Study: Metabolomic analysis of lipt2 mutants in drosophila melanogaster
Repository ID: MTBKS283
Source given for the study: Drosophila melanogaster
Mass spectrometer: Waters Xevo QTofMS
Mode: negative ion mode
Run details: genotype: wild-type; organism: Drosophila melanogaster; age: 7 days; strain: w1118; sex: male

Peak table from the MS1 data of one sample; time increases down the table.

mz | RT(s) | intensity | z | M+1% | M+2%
202.989 | 6 | 3.5e1 | - | - | -
202.986 | 14 | 2.7e1 | - | - | -
119.032 | 17 | 2.6e1 | - | - | -
118.918 | 19 | 2.4e1 | - | - | -
187.009 | 19 | 1.2e2 | 1 | 21 | -
202.028 | 20 | 1.0e2 | - | - | -
283.029 | 20 | 9.1e1 | 1 | 22 | -
143.021 | 20 | 2.9e1 | - | - | -
127.000 | 21 | 1.4e2 | - | - | -
142.974 | 21 | 1.3e2 | - | - | -
299.003 | 21 | 1.1e2 | - | - | -
396.979 | 21 | 7.2e1 | - | - | -
254.967 | 21 | 6.9e1 | - | - | -
381.008 | 21 | 5.0e1 | - | - | -
516.952 | 21 | 4.1e1 | - | - | -
436.940 | 21 | 2.9e1 | - | - | -
306.982 | 21 | 1.7e1 | - | - | -
141.015 | 21 | 1.1e3 | - | - | -
156.990 | 21 | 1.0e3 | 1 | 5 | -
238.992 | 21 | 1.2e2 | - | - | -
336.973 | 21 | 1.1e2 | - | - | -
434.950 | 21 | 1.0e2 | - | - | -
173.102 | 21 | 5.8e1 | - | - | -
728.899 | 21 | 2.7e1 | - | - | -
403.003 | 21 | 2.4e1 | - | - | -
252.039 | 22 | 1.1e2 | - | - | -
352.950 | 22 | 7.5e1 | - | - | -
236.065 | 23 | 1.5e2 | - | - | -
154.061 | 24 | 8.0e2 | 1 | 8 | -
152.082 | 24 | 5.8e2 | - | - | -
347.090 | 24 | 7.2e1 | - | - | -
88.039 | 25 | 1.8e2 | - | - | -
334.126 | 25 | 8.5e1 | - | - | -
124.006 | 26 | 1.3e3 | 1 | 4 | 5
145.061 | 26 | 5.3e2 | 1 | 7 | -
104.035 | 26 | 1.2e2 | - | - | -
71.013 | 26 | 1.0e2 | - | - | -
161.044 | 26 | 8.5e1 | - | - | -
119.035 | 26 | 7.1e1 | - | - | -
239.080 | 26 | 6.8e1 | - | - | -
268.104 | 26 | 6.8e1 | - | - | -
214.049 | 26 | 6.6e1 | - | - | -
127.049 | 26 | 4.3e1 | - | - | -
74.023 | 26 | 2.2e1 | - | - | -
179.055 | 26 | 5.8e2 | 1 | 8 | -
304.070 | 26 | 1.2e2 | - | - | -
101.024 | 26 | 1.1e2 | - | - | -
501.116 | 26 | 9.6e1 | 1 | 20 | -
113.024 | 26 | 8.6e1 | - | - | -
118.051 | 26 | 7.4e1 | - | - | -
131.042 | 26 | 7.3e1 | - | - | -
143.036 | 26 | 5.5e1 | - | - | -
298.115 | 26 | 3.6e1 | - | - | -
181.069 | 26 | 3.1e1 | - | - | -
473.166 | 26 | 1.7e1 | - | - | -
376.102 | 27 | 9.5e2 | 1 | 16 | 5
466.125 | 27 | 5.6e2 | 1 | 18 | 13
401.131 | 27 | 4.1e2 | 1 | 20 | -
718.225 | 27 | 3.3e2 | 1 | 31 | 9
487.180 | 27 | 1.7e2 | 1 | 22 | -
89.023 | 27 | 1.3e2 | - | - | -
164.038 | 27 | 9.7e1 | - | - | -
430.159 | 27 | 9.5e1 | - | - | -
387.117 | 27 | 9.1e1 | - | - | -
341.110 | 27 | 8.8e1 | - | - | -
284.102 | 27 | 5.1e1 | - | - | -
344.106 | 27 | 4.2e1 | - | - | -
753.218 | 27 | 3.7e1 | - | - | -
843.239 | 27 | 3.3e1 | - | - | -
446.155 | 27 | 3.1e1 | - | - | -
151.060 | 27 | 2.9e1 | - | - | -
460.169 | 27 | 2.3e1 | - | - | -
416.144 | 27 | 1.6e1 | - | - | -
456.175 | 28 | 1.1e2 | - | - | -
684.199 | 28 | 2.0e1 | - | - | -
114.055 | 28 | 5.3e2 | 1 | 10 | -
215.033 | 28 | 3.0e1 | - | - | -
559.173 | 29 | 6.3e1 | - | - | -
271.107 | 29 | 2.2e1 | - | - | -
563.193 | 29 | 1.7e1 | - | - | -
725.231 | 29 | 1.7e1 | - | - | -
328.126 | 29 | 1.7e1 | - | - | -
482.128 | 30 | 7.7e1 | - | - | -
665.207 | 30 | 5.0e1 | - | - | -
297.121 | 30 | 4.1e1 | - | - | -
173.006 | 30 | 3.4e1 | - | - | -
140.011 | 31 | 3.5e2 | - | - | -
242.079 | 31 | 2.4e2 | 1 | 13 | -
168.042 | 31 | 1.8e2 | 1 | 7 | -
320.076 | 31 | 4.0e1 | - | - | -
99.006 | 31 | 2.8e1 | - | - | -
483.141 | 31 | 2.0e1 | - | - | -
116.070 | 31 | 6.3e1 | - | - | -
228.065 | 31 | 5.3e1 | - | - | -
78.958 | 33 | 7.3e1 | - | - | -
148.043 | 36 | 6.5e1 | - | - | -
127.001 | 37 | 3.3e1 | - | - | -
141.015 | 38 | 1.4e2 | - | - | -
156.990 | 38 | 5.2e1 | - | - | -
146.080 | 41 | 2.5e1 | - | - | -
